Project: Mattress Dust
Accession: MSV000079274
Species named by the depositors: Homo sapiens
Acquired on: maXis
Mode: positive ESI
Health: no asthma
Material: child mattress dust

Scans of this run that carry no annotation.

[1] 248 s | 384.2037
131.048 (23), 133.084 (29), 384.203 (100)

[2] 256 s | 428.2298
147.046 (8), 232.068 (11), 428.229 (100)

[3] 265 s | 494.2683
133.090 (8), 144.077 (9), 145.029 (5), 177.055 (6), 177.113 (8), 491.258 (17), 494.267 (100)

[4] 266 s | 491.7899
133.084 (78), 144.076 (81), 147.041 (74), 166.089 (88), 177.054 (77), 177.111 (100), 309.038 (52)

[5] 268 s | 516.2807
133.088 (8), 144.079 (9), 147.044 (8), 177.111 (5), 221.141 (6), 513.273 (6), 516.281 (100)

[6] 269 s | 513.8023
144.073 (70), 147.046 (92), 166.088 (100), 177.056 (77), 177.110 (68)

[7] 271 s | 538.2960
133.087 (6), 144.077 (5), 177.062 (4), 535.289 (4), 535.784 (6), 536.289 (4), 538.295 (100)

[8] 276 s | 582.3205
133.089 (5), 166.088 (7), 177.054 (6), 582.319 (100)

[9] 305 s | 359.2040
148.061 (5), 177.089 (100), 178.091 (15), 207.098 (15), 253.141 (5)

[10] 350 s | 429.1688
103.054 (2), 105.070 (15), 107.050 (2), 133.065 (100), 134.068 (12)

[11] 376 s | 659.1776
147.044 (100), 148.049 (8), 263.090 (49), 264.099 (7), 367.116 (43), 368.118 (9), 369.112 (5), 483.095 (9), 525.099 (6), 629.130 (7)

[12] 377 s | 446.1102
119.050 (10), 147.044 (100), 148.046 (10), 149.054 (2), 263.090 (16), 264.093 (3), 285.074 (3), 367.118 (12), 389.095 (4)
